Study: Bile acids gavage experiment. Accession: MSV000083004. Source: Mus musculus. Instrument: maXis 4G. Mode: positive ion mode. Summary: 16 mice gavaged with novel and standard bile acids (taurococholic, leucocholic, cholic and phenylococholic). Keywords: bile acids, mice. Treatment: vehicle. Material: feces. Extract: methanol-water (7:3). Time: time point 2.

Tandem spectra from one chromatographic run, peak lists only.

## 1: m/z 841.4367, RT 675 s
- large, > 20 %: 226.954 / 430.912
- small, ≤ 20 %: 101.060 / 135.003 / 151.003 / 158.967 / 165.128 / 216.925 / 227.960 / 238.142 / 309.129 / 339.144 / 362.928 / 373.220 / 439.202 / 457.239 / 481.248 / 498.893 / 551.257 / 566.887 / 583.522 / 634.875 / 634.902 / 641.362 / 668.852 / 702.867 / 705.574

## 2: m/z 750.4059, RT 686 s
- large, > 20 %: 270.979 / 709.379 / 710.381 / 711.379
- small, ≤ 20 %: 90.982 / 115.084 / 135.009 / 159.149 / 226.953 / 239.130 / 257.116 / 271.057 / 278.144 / 285.171 / 295.146 / 308.136 / 349.016 / 349.183 / 384.034 / 406.966 / 409.223 / 411.941 / 447.282 / 451.362 / 559.440 / 685.451 / 712.373 / 750.407

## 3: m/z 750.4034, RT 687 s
- large, > 20 %: 709.379 / 710.379 / 711.386 / 712.378
- small, ≤ 20 %: 103.084 / 120.083 / 132.989 / 135.006 / 173.022 / 199.099 / 226.953 / 239.113 / 270.976 / 272.977 / 317.179 / 331.207 / 363.923 / 369.174 / 391.220 / 425.185 / 435.230 / 449.262 / 479.195 / 679.415 / 711.307 / 713.384 / 725.833 / 748.322

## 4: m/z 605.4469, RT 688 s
- large, > 20 %: 605.449
- small, ≤ 20 %: 125.103 / 163.001 / 177.089 / 200.953 / 239.083 / 316.233 / 335.146 / 337.115 / 376.148 / 391.185 / 405.314 / 420.861 / 447.287 / 456.250

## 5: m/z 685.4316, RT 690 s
- large, > 20 %: 685.431
- small, ≤ 20 %: 113.135 / 132.116 / 135.006 / 179.062 / 193.082 / 203.021 / 209.074 / 221.145 / 226.953 / 233.045 / 279.159 / 281.130 / 295.137 / 302.206 / 303.088 / 309.162 / 316.904 / 344.069 / 349.205 / 352.039 / 426.229 / 500.388 / 501.230 / 532.458 / 563.353 / 618.546 / 628.767

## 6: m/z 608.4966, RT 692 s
- large, > 20 %: 135.005 / 270.972 / 608.506
- small, ≤ 20 %: 164.931 / 200.960 / 226.954 / 227.959 / 235.085 / 235.141 / 243.076 / 251.129 / 253.105 / 255.109 / 265.142 / 267.121 / 267.163 / 291.124 / 295.158 / 307.150 / 321.136 / 323.145 / 325.168 / 328.260 / 345.172 / 465.386 / 481.204 / 605.444 / 606.445

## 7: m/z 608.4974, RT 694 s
- large, > 20 %: 608.501
- small, ≤ 20 %: 135.005 / 137.062 / 158.967 / 193.130 / 200.950 / 202.988 / 209.075 / 225.016 / 226.955 / 247.012 / 251.117 / 251.156 / 253.104 / 270.973 / 281.252 / 282.277 / 283.257 / 306.285 / 310.182 / 322.163 / 328.255 / 339.142 / 349.240 / 363.218 / 377.301 / 499.383 / 605.454

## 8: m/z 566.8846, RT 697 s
- large, > 20 %: 90.981 / 158.966 / 226.953
- small, ≤ 20 %: 88.083 / 133.027 / 164.126 / 175.032 / 211.097 / 227.956 / 231.102 / 277.146 / 282.266 / 282.287 / 294.943 / 295.096 / 310.311 / 311.293 / 352.224 / 363.221 / 412.315 / 437.225 / 499.374 / 500.372

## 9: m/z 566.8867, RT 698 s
- large, > 20 %: 158.967 / 226.950
- small, ≤ 20 %: 80.953 / 90.980 / 165.053 / 175.040 / 181.049 / 181.085 / 227.953 / 229.088 / 251.120 / 256.273 / 267.268 / 277.125 / 282.272 / 299.309 / 301.102 / 323.077 / 361.113 / 386.184 / 497.292 / 499.374 / 500.382 / 565.325

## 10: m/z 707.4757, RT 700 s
- large, > 20 %: 639.495 / 640.497
- small, ≤ 20 %: 90.983 / 147.113 / 148.967 / 176.998 / 189.147 / 215.128 / 226.953 / 253.105 / 286.021 / 311.010 / 312.045 / 323.127 / 327.179 / 362.930 / 365.162 / 368.953 / 431.923 / 437.000 / 437.240 / 579.980 / 591.341 / 641.511 / 643.519 / 663.451 / 664.454 / 705.376

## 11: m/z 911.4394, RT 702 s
- large, > 20 %: 226.950
- small, ≤ 20 %: 103.083 / 158.963 / 159.138 / 177.020 / 207.140 / 228.947 / 239.105 / 243.934 / 251.114 / 270.971 / 272.090 / 294.942 / 311.149 / 318.194 / 362.929 / 373.065 / 417.963 / 483.263 / 505.134 / 523.315 / 637.139 / 639.467 / 909.726 / 909.790

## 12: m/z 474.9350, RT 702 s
- large, > 20 %: 135.005
- small, ≤ 20 %: 134.018 / 136.006 / 137.062 / 142.960 / 200.961 / 202.988 / 270.981 / 273.059 / 291.113 / 473.310 / 473.363

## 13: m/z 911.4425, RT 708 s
- large, > 20 %: 226.951
- small, ≤ 20 %: 90.982 / 158.965 / 163.000 / 163.040 / 181.084 / 182.091 / 211.055 / 213.110 / 226.889 / 227.957 / 228.955 / 251.121 / 294.937 / 295.147 / 295.940 / 296.936 / 366.963 / 381.190 / 463.217 / 639.505 / 640.495 / 641.504 / 643.529

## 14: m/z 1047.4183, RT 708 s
- large, > 20 %: 226.952 / 294.937 / 362.922
- small, ≤ 20 %: 107.051 / 158.964 / 161.012 / 169.121 / 195.100 / 227.955 / 307.189 / 310.999 / 321.112 / 321.170 / 335.012 / 367.208 / 381.187 / 430.911

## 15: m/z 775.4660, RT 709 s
- large, > 20 %: 639.492 / 640.494
- small, ≤ 20 %: 89.060 / 100.088 / 123.042 / 145.128 / 158.968 / 161.026 / 163.001 / 169.094 / 199.084 / 216.132 / 239.122 / 303.195 / 315.114 / 335.143 / 337.274 / 359.253 / 360.260 / 395.238 / 471.159 / 475.367 / 499.408 / 641.456 / 641.503 / 693.972 / 733.335 / 773.541

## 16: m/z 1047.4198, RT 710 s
- large, > 20 %: 226.951 / 294.939 / 362.925 / 430.910
- small, ≤ 20 %: 181.096 / 293.129 / 364.927 / 431.904 / 435.146

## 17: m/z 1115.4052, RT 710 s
- large, > 20 %: 226.950 / 362.923 / 430.911
- small, ≤ 20 %: 89.063 / 227.946 / 227.965 / 229.273 / 294.929 / 328.010 / 363.927 / 380.957 / 431.923 / 498.849 / 498.889 / 500.248

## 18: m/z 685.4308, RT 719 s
- large, > 20 %: 685.431

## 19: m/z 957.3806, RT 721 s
- large, > 20 %: 226.952 / 293.132 / 295.150
- small, ≤ 20 %: 117.092 / 123.058 / 135.003 / 137.050 / 158.964 / 179.179 / 227.954 / 227.981 / 253.070 / 270.978 / 291.152 / 291.221 / 293.094 / 293.167 / 294.937 / 295.112 / 296.152 / 297.126 / 297.166 / 312.041 / 387.234 / 506.234 / 685.422 / 686.422 / 686.471

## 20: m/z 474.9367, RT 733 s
- large, > 20 %: 135.006
- small, ≤ 20 %: 124.051 / 134.026 / 202.984 / 226.946 / 244.974 / 246.075 / 251.124 / 270.979 / 337.212 / 339.050 / 340.134 / 408.157 / 473.242 / 473.314 / 473.381

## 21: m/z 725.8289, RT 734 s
- large, > 20 %: 685.430 / 686.433
- small, ≤ 20 %: 132.991 / 133.087 / 157.106 / 181.082 / 186.122 / 193.081 / 199.092 / 201.132 / 226.951 / 233.179 / 247.825 / 273.202 / 313.708 / 314.996 / 321.197 / 323.146 / 331.225 / 380.742 / 422.881 / 450.890 / 496.288 / 505.330 / 686.341 / 686.739 / 687.439 / 687.510

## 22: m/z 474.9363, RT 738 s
- large, > 20 %: 135.005
- small, ≤ 20 %: 123.045 / 133.985 / 134.019 / 145.029 / 147.000 / 159.044 / 171.104 / 179.108 / 202.988 / 226.954 / 237.099 / 244.984 / 263.158 / 270.982 / 273.066 / 283.023 / 307.237 / 335.065 / 403.221 / 473.383

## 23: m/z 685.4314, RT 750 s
- large, > 20 %: 685.437
- small, ≤ 20 %: 123.043 / 135.004 / 139.148 / 164.085 / 165.058 / 176.065 / 177.085 / 179.073 / 181.088 / 198.087 / 220.113 / 226.942 / 235.134 / 247.831 / 253.114 / 253.154 / 281.138 / 293.179 / 311.141 / 323.154 / 351.183 / 371.185 / 482.225 / 553.870 / 615.503 / 616.506 / 683.642

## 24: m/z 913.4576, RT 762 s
- large, > 20 %: 158.964 / 226.954
- small, ≤ 20 %: 90.984 / 133.000 / 162.031 / 175.042 / 181.082 / 213.100 / 227.949 / 239.125 / 251.127 / 263.111 / 270.983 / 294.940 / 297.243 / 299.059 / 313.041 / 341.159 / 371.138 / 378.934 / 437.222 / 455.228 / 505.232 / 571.254 / 597.331 / 612.608 / 863.331 / 911.818

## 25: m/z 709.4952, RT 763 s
- large, > 20 %: 641.512 / 642.516
- small, ≤ 20 %: 135.007 / 159.046 / 175.085 / 191.091 / 226.952 / 237.105 / 251.130 / 252.134 / 263.129 / 293.135 / 295.153 / 300.013 / 325.024 / 335.132 / 368.183 / 382.193 / 392.322 / 414.291 / 495.271 / 551.322 / 552.336 / 585.202 / 607.391 / 643.515 / 644.544 / 663.449

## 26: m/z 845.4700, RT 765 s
- large, > 20 %: 158.968 / 226.953
- small, ≤ 20 %: 90.981 / 158.107 / 213.111 / 222.977 / 249.190 / 251.131 / 274.056 / 277.222 / 281.131 / 282.220 / 309.178 / 351.213 / 369.259 / 372.913 / 395.154 / 399.239 / 403.185 / 424.230 / 506.255 / 509.235 / 641.503 / 758.453 / 843.789

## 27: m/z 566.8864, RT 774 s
- large, > 20 %: 226.955
- small, ≤ 20 %: 137.067 / 158.964 / 164.087 / 212.090 / 224.112 / 227.956 / 229.017 / 267.099 / 270.981 / 277.219 / 293.138 / 294.923 / 295.149 / 296.986 / 299.352 / 362.929 / 374.189 / 385.187 / 423.183 / 431.279 / 524.995 / 565.127 / 565.339

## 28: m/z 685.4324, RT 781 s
- large, > 20 %: 685.441
- small, ≤ 20 %: 153.063 / 175.033 / 175.135 / 177.020 / 181.087 / 211.092 / 217.056 / 223.094 / 225.109 / 226.950 / 242.949 / 253.143 / 270.987 / 291.157 / 309.142 / 321.079 / 343.005 / 481.183 / 613.323 / 683.625

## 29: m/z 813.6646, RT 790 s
- large, > 20 %: 184.075 / 208.004
- small, ≤ 20 %: 89.065 / 133.086 / 147.104 / 175.134 / 185.070 / 205.143 / 216.133 / 217.124 / 257.133 / 266.173 / 280.188 / 295.196 / 332.381 / 335.204 / 339.875 / 340.192 / 369.702 / 489.821 / 610.925 / 627.548 / 629.548 / 743.613 / 809.631 / 810.525 / 810.664 / 813.672

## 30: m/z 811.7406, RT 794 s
- large, > 20 %: 184.074 / 207.998 / 809.643
- small, ≤ 20 %: 101.069 / 147.102 / 159.107 / 159.143 / 176.121 / 186.123 / 187.120 / 191.105 / 200.957 / 226.955 / 229.167 / 251.167 / 252.161 / 349.214 / 384.251 / 437.276 / 447.922 / 526.057 / 552.543 / 626.585 / 627.523 / 629.545 / 740.729 / 750.699 / 810.207

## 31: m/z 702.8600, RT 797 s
- large, > 20 %: 226.952
- small, ≤ 20 %: 90.983 / 158.966 / 200.952 / 227.955 / 294.938 / 362.852 / 362.930 / 430.917

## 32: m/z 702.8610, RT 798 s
- large, > 20 %: 226.951 / 362.925
- small, ≤ 20 %: 90.986 / 158.945 / 158.967 / 160.968 / 200.955 / 227.937 / 227.956 / 285.004 / 288.921 / 294.934 / 296.941 / 362.857 / 363.948 / 367.166 / 403.235 / 429.842 / 430.914 / 498.898 / 520.194
